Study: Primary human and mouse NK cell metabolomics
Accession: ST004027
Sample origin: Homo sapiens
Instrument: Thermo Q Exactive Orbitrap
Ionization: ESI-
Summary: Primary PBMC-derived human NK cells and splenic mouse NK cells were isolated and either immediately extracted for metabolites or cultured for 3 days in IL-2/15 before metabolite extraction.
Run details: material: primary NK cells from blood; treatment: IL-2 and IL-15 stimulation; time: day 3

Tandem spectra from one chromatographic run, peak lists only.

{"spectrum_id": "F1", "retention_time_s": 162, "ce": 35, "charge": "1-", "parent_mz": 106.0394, "ions": [[106.0394,100.0],[65.0128,10.7],[64.0176,8.6],[51.0190,2.7]]}

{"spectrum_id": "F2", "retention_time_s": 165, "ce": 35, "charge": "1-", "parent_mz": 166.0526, "ions": [[166.0526,100.0],[80.9634,2.4],[79.9557,35.8]]}

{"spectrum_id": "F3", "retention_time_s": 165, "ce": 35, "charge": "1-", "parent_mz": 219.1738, "ions": [[219.1740,100.0],[128.9750,0.9],[103.0609,0.9],[88.0386,1.7],[71.0074,0.9],[53.0070,0.8]]}

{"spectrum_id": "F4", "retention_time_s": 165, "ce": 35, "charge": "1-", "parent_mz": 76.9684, "ions": [[76.9684,100.0],[75.9606,6.5]]}

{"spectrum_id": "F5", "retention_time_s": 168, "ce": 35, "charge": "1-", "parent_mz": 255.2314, "ions": [[255.2315,100.0],[173.0910,0.5],[166.0522,1.6],[123.9639,0.5],[113.8892,0.7],[54.0139,0.5]]}

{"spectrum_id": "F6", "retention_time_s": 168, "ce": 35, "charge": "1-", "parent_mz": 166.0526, "ions": [[166.0492,28.2],[150.0543,100.0],[138.0545,18.8],[135.0309,3.0],[132.8662,61.3],[122.0595,40.8],[121.0513,4.4],[108.0434,11.2],[82.9590,3.2],[81.9596,9.6],[81.9515,56.9],[79.9555,3.4],[72.0527,3.2]]}

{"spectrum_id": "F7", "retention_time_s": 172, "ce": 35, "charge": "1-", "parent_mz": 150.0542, "ions": [[122.0357,100.0],[61.0849,32.4],[59.9924,32.2],[51.0655,26.8],[50.9096,24.9]]}

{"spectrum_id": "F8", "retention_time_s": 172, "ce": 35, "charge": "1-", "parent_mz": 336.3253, "ions": [[336.3263,100.0],[279.9210,3.2],[198.8708,3.5],[127.1655,3.4],[124.9896,3.5],[120.1088,3.0],[71.8812,2.7],[58.0280,5.4]]}

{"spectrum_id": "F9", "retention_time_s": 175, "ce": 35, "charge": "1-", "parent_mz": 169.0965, "ions": [[169.0966,85.6],[167.0528,31.4],[151.0578,100.0],[150.9869,32.3],[140.0702,3.3],[139.0578,21.6],[136.0341,3.1],[125.0959,3.1],[123.0629,43.8],[122.0597,5.5],[109.0471,6.4]]}

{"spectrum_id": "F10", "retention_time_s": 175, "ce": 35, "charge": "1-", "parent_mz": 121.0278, "ions": [[121.0278,96.0],[94.9912,7.9],[93.0327,32.4],[79.9557,100.0],[71.9101,5.8],[67.8832,5.7]]}

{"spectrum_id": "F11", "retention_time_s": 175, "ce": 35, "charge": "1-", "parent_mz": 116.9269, "ions": [[116.9267,100.0],[99.9241,19.8],[73.0277,5.7],[71.0486,1.7],[59.0121,4.2]]}

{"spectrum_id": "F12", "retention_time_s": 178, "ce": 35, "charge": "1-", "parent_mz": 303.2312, "ions": [[303.2322,100.0],[193.3201,40.8],[156.3407,35.2],[150.7386,32.4],[112.4726,34.5],[90.1584,24.6],[88.0387,28.8],[87.6951,29.5],[65.4965,29.6],[59.0123,38.1],[52.7160,27.3],[50.3032,28.4]]}

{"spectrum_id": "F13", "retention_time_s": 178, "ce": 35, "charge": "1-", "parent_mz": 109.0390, "ions": [[103.3764,81.2],[96.2702,94.6],[91.1669,96.4],[82.4814,87.1],[72.5577,100.0],[63.8971,70.6],[63.2240,88.8],[61.4718,86.3],[53.2591,86.3]]}

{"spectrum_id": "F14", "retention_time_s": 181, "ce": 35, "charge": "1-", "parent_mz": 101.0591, "ions": [[101.0591,100.0],[82.9098,1.6],[74.9921,3.7],[73.0283,1.9],[60.9915,2.4],[56.9942,1.8]]}

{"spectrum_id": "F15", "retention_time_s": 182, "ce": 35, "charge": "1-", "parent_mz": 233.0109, "ions": [[233.0108,13.1],[214.9117,4.4],[153.0539,100.0],[138.0305,6.8],[96.9584,3.4],[79.9557,11.3]]}

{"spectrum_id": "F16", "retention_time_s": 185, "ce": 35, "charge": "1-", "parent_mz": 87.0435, "ions": [[87.0435,100.0],[54.6249,2.7],[52.8627,2.7],[51.8749,2.4]]}

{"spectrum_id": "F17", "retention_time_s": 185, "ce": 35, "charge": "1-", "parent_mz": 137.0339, "ions": [[137.0338,29.2],[93.0441,100.0],[80.9633,4.4],[79.9556,3.7]]}

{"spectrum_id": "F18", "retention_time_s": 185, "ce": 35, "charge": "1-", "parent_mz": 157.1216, "ions": [[157.1218,100.0],[130.0397,2.7],[113.0590,16.9],[90.9696,10.6]]}

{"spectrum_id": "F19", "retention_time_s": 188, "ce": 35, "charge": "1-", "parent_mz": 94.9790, "ions": [[94.9790,48.3],[76.9684,100.0]]}

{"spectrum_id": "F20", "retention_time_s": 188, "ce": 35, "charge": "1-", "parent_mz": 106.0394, "ions": [[106.0394,100.0],[79.0402,5.9],[75.0430,5.6],[65.0129,15.2],[64.0176,13.1]]}

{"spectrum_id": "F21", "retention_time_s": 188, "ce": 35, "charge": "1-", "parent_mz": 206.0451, "ions": [[166.0527,100.0],[79.9557,7.8]]}

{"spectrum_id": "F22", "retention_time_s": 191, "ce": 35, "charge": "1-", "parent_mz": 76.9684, "ions": [[76.9684,100.0],[75.9606,5.4]]}

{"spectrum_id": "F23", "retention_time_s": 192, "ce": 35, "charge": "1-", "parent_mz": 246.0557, "ions": [[233.4262,12.2],[196.0633,100.0],[185.4881,9.5],[166.0523,98.1],[130.5535,10.4],[102.3874,12.0],[93.2493,9.5]]}

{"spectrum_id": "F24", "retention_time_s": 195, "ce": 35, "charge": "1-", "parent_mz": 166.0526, "ions": [[166.0493,24.1],[153.0407,3.1],[150.0542,100.0],[138.0542,20.8],[132.8653,5.7],[122.0593,41.9],[121.0513,3.2],[108.0434,6.0],[82.9591,3.2],[81.9595,6.4],[81.9515,42.6]]}

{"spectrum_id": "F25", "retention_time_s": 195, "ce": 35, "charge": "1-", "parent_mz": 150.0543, "ions": [[131.5174,45.8],[122.0358,100.0],[100.3781,40.8],[79.9558,59.0],[78.1455,38.5],[74.6764,36.3],[55.7942,49.2],[53.9640,41.3]]}

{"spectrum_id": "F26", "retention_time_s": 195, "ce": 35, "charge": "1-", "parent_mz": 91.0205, "ions": [[91.0205,18.5],[75.9605,6.6],[74.9892,100.0]]}

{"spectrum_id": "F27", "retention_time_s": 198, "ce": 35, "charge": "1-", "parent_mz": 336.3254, "ions": [[336.3255,100.0],[224.8799,2.8],[210.1811,3.0],[157.0090,2.6],[58.0282,5.8]]}

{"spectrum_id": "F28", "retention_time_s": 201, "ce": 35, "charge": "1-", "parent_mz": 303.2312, "ions": [[303.2305,100.0],[222.9482,40.6],[104.1186,42.2],[83.8838,34.6],[72.9414,36.5],[70.0275,33.8],[59.8948,31.0]]}

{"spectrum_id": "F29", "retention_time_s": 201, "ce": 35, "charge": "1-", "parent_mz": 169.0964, "ions": [[169.0967,100.0],[151.0579,3.5],[150.9875,3.7],[125.0952,7.1],[81.9516,3.9],[71.0121,7.0]]}

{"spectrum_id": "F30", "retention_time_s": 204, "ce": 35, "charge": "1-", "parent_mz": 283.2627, "ions": [[283.2628,100.0],[246.7222,1.0],[222.9985,1.0],[206.0372,0.9],[200.0693,0.9],[146.1662,0.9],[121.9163,0.8],[61.9867,1.6]]}

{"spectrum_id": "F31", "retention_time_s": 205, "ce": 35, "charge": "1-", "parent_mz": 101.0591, "ions": [[101.0592,100.0],[79.0520,1.6],[77.0289,1.5],[74.9922,1.7],[71.0122,2.9]]}

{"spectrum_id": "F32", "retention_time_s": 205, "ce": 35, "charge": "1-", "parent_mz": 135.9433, "ions": [[135.9434,63.3],[109.9403,100.0]]}

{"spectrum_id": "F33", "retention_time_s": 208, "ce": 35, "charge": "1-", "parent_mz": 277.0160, "ions": [[277.0163,13.2],[93.0330,100.0]]}

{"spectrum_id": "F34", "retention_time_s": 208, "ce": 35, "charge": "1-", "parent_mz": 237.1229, "ions": [[237.1231,100.0],[225.2713,1.7],[200.8562,1.7],[193.1327,16.2],[165.0740,2.5],[101.1219,1.6]]}

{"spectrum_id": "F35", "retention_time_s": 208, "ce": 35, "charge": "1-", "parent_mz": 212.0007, "ions": [[212.0009,55.6],[148.1113,5.9],[146.0950,6.1],[141.0004,3.0],[132.0437,30.5],[128.9505,3.7],[118.0270,3.5],[107.9460,3.1],[92.0490,6.9],[80.9635,80.2],[79.9558,100.0],[64.9685,5.8],[63.9606,4.7]]}

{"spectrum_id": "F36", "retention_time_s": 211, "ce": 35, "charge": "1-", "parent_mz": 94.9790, "ions": [[94.9790,49.1],[76.9684,100.0]]}

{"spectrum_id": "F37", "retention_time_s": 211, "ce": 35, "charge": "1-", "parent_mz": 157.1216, "ions": [[157.1218,100.0],[113.0590,14.8],[95.0491,1.9],[90.9696,9.0],[87.0068,2.1],[66.9020,1.8]]}

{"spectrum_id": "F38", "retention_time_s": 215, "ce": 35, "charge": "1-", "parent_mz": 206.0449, "ions": [[166.0527,100.0],[79.9557,7.7]]}

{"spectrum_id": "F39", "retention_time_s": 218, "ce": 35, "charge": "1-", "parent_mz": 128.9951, "ions": [[128.9952,100.0],[111.1022,2.6],[85.0640,4.1],[85.0276,8.9],[83.0486,2.7],[75.9108,2.4],[68.9942,73.9],[67.0173,5.3],[58.9923,60.3]]}

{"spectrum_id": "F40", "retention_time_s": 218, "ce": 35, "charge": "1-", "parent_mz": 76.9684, "ions": [[76.9684,100.0],[59.9657,0.6]]}

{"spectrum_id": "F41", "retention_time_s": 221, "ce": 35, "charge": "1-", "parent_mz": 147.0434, "ions": [[147.0434,100.0],[119.0487,42.2],[103.0534,30.7],[87.0072,53.0],[68.9941,21.9],[61.9867,36.1],[52.0777,20.4]]}

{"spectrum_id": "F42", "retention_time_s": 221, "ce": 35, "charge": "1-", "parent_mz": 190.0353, "ions": [[190.0355,100.0],[148.0133,13.1],[147.0295,99.1],[119.0347,13.2]]}

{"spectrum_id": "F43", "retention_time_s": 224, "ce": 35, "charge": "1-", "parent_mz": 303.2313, "ions": [[303.2322,100.0],[182.5104,38.8],[140.8511,35.5],[118.4287,38.6],[116.3310,38.6],[105.1750,33.5],[82.8309,39.7],[61.9867,41.1],[59.5927,33.0],[55.1093,29.9],[53.8361,36.8],[52.6218,34.8],[50.2654,31.7]]}

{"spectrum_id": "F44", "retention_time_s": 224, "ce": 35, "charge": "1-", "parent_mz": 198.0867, "ions": [[198.0870,16.3],[155.0807,8.6],[139.0495,100.0],[127.0496,46.1],[125.0343,13.6],[113.0340,46.7],[112.0749,5.4],[111.0546,4.7],[99.0182,7.4],[98.0231,14.9],[97.0386,4.2],[87.0545,3.7],[84.0438,6.1],[83.0232,6.1],[58.0283,11.2]]}

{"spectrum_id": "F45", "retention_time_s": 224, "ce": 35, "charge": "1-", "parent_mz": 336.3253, "ions": [[336.3259,100.0],[63.9485,2.8],[58.0282,7.2],[53.9563,2.6]]}

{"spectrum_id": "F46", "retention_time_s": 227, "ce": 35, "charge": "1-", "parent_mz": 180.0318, "ions": [[166.2022,41.4],[163.0379,82.5],[135.0434,78.8],[119.0483,62.2],[109.0389,56.2],[96.9582,100.0],[79.9560,59.2],[74.9922,37.2]]}

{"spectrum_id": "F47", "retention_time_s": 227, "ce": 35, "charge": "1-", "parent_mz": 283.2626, "ions": [[283.2627,100.0],[275.1807,1.0],[152.0285,0.9]]}

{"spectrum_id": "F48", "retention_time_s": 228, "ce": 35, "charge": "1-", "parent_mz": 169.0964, "ions": [[169.0968,100.0],[125.0955,6.8],[111.1094,4.1],[71.0121,6.0]]}

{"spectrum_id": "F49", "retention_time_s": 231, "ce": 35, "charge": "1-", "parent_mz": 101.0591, "ions": [[101.0592,100.0],[97.9626,1.5],[80.9425,1.9],[68.0792,1.6],[56.9942,3.0]]}

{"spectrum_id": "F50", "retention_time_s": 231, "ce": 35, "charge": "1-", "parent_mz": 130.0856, "ions": [[130.0856,100.0],[88.0387,36.9],[70.9049,2.7],[57.0424,2.2]]}

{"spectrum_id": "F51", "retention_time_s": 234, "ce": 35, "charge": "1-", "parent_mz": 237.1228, "ions": [[237.1232,100.0],[219.2779,1.3],[193.1331,12.7],[165.0729,2.7],[164.0712,1.7],[148.0467,2.5],[83.9224,1.5]]}

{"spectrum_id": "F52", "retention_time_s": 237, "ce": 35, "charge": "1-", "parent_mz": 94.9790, "ions": [[94.9790,48.0],[76.9684,100.0]]}

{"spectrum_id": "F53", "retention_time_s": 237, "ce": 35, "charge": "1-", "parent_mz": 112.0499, "ions": [[112.0499,100.0],[73.8388,1.9],[65.3002,1.6]]}

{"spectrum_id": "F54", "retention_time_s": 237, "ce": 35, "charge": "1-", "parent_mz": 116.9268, "ions": [[116.9267,100.0],[99.9241,19.0],[82.9813,1.4],[73.0277,6.9],[71.0485,1.7]]}

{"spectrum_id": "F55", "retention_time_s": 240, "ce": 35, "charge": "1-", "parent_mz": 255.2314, "ions": [[255.2316,100.0],[237.2191,0.7],[174.2112,0.6],[166.0522,0.7],[141.8235,0.7]]}

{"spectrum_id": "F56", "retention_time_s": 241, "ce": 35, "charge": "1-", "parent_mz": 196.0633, "ions": [[196.0633,100.0],[177.8930,13.0],[172.8695,4.9],[152.0360,9.3],[151.9999,4.7],[79.9556,15.4],[72.0073,6.8],[56.0422,5.3],[54.0227,3.1]]}

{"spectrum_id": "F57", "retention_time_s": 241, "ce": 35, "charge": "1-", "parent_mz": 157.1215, "ions": [[157.1217,100.0],[134.0214,5.2],[113.0590,19.5],[90.9697,5.2],[52.9397,2.0],[52.0073,2.2]]}

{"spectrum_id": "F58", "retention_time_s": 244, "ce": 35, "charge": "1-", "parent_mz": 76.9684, "ions": [[76.9684,100.0],[75.9606,6.1]]}

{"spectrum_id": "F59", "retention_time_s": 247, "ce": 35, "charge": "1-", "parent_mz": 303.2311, "ions": [[303.2325,100.0],[242.5786,59.1],[141.5816,55.5],[132.4768,63.7],[109.6351,65.9],[76.6564,53.8],[65.9805,42.7]]}

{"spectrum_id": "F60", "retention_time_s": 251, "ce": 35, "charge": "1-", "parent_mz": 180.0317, "ions": [[163.0382,100.0],[139.9880,25.9],[135.0434,64.9],[119.0486,39.7],[96.9585,57.6],[81.9057,19.2]]}

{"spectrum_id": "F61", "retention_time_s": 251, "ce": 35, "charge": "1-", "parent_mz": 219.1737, "ions": [[219.1739,100.0],[207.0314,1.0],[157.0754,16.7],[76.0893,0.8],[73.0745,1.0]]}

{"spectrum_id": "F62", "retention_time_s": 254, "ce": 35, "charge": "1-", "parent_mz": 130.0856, "ions": [[130.0856,100.0],[84.0802,0.8]]}

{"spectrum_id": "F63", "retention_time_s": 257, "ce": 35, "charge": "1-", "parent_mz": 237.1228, "ions": [[237.1232,100.0],[193.1329,12.5],[178.9901,1.3],[157.0115,6.1],[136.8791,1.3],[133.0972,1.4],[111.0357,1.4],[103.8724,1.4],[79.9556,5.7]]}

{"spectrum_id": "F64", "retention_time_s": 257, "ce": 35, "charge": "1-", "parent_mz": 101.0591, "ions": [[101.0592,100.0],[96.0251,1.9],[74.9923,3.1],[71.0124,1.6],[56.9940,1.8]]}

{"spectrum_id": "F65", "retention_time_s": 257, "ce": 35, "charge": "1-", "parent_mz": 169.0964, "ions": [[169.0966,100.0],[146.9402,3.5],[128.8527,2.9],[125.0952,8.3],[92.9264,2.8],[92.9209,3.9],[90.9828,2.6],[81.9513,4.2],[71.0122,7.2]]}

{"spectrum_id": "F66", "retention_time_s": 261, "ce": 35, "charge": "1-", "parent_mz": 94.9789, "ions": [[94.9790,48.8],[76.9685,100.0]]}

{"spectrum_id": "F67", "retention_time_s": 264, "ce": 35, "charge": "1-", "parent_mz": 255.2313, "ions": [[255.2315,100.0],[166.0540,0.8],[157.0111,1.1]]}

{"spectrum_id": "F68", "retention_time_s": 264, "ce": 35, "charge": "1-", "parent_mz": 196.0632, "ions": [[196.0631,100.0],[177.8940,11.2],[152.0365,5.3],[139.9323,3.7],[80.0465,3.0],[79.9557,14.8]]}

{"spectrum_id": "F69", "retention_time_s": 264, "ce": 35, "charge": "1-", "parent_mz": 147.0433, "ions": [[115.3759,88.8],[79.9555,100.0],[71.2517,97.3],[62.4502,83.9],[59.7192,83.3],[59.2493,86.3]]}

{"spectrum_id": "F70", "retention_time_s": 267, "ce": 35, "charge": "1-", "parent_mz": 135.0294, "ions": [[135.0295,100.0],[92.0238,58.1]]}

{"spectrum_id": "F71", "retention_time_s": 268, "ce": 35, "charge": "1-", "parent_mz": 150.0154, "ions": [[150.0155,100.0],[147.9996,2.6],[101.0425,1.8],[82.0282,1.5]]}

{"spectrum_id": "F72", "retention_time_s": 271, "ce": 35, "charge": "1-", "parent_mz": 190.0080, "ions": [[151.0188,100.0],[129.0178,31.1],[111.0070,80.4],[90.8732,27.3],[87.0070,50.0]]}

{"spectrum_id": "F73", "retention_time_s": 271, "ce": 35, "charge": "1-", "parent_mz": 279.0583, "ions": [[128.0336,100.0]]}

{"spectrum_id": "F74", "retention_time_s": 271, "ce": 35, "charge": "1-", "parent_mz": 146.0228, "ions": [[90.0150,90.4],[87.0071,79.3],[85.0275,100.0],[58.8958,71.7]]}
